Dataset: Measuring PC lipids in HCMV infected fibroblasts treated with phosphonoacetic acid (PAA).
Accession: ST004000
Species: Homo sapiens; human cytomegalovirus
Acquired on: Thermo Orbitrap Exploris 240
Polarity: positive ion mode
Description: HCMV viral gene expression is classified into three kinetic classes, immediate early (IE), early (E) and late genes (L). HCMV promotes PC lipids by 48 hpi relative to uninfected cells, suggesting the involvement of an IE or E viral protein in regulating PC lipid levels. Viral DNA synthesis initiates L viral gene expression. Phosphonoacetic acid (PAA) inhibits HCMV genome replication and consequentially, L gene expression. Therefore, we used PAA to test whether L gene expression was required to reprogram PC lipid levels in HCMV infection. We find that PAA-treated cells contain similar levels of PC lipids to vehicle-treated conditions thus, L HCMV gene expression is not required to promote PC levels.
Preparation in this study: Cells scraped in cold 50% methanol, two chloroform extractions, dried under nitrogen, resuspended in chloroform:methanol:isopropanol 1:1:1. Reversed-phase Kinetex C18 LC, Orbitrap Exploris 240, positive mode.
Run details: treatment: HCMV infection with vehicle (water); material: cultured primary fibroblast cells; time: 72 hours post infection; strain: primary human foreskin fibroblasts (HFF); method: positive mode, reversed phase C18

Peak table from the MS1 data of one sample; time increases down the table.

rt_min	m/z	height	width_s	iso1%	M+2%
19.51	216.196	7.2e4	6	-	-
19.51	575.175	7.2e4	26	-	-
19.52	694.718	1.1e5	129	-	-
19.52	611.185	1.1e5	70	-	-
19.54	566.888	1.4e5	109	-	-
19.54	251.164	8.0e4	22	-	-
19.54	578.442	6.9e4	10	-	-
19.55	658.510	7.0e4	22	-	-
19.59	626.282	9.6e4	13	-	-
19.60	640.298	1.5e5	10	-	-
19.60	422.327	9.5e4	25	-	-
19.60	540.447	6.5e4	12	-	-
19.62	430.389	1.7e5	6	-	-
19.62	547.418	8.4e4	15	-	-
19.65	862.647	7.0e4	27	-	-
19.65	558.473	6.2e4	7	-	-
19.67	625.643	2.0e5	25	-	-
19.67	712.486	8.9e4	17	-	-
19.68	738.550	8.6e4	43	-	-
19.68	468.389	8.1e4	8	-	-
19.70	820.521	9.3e4	9	-	-
19.70	545.439	8.0e4	33	-	-
19.72	600.467	7.6e4	22	-	-
19.72	215.220	6.4e4	10	-	-
19.73	211.194	8.9e4	37	-	-
19.73	596.609	8.5e4	26	-	-
19.75	610.624	8.5e4	16	-	-
19.75	312.326	7.8e4	14	-	-
19.75	578.442	6.3e4	6	-	-
19.76	304.229	7.7e4	23	-	-
19.76	574.446	7.0e4	10	-	-
19.78	698.255	1.4e5	27	43	31
19.78	476.373	8.7e4	14	-	-
19.80	467.493	1.0e5	32	-	-
19.80	248.025	9.6e4	14	-	-
19.80	685.434	6.6e4	12	-	-
19.81	584.473	8.0e4	26	-	-
19.81	550.260	7.7e4	11	-	-
19.81	394.222	7.2e4	10	-	-
19.83	283.263	1.1e5	40	-	-
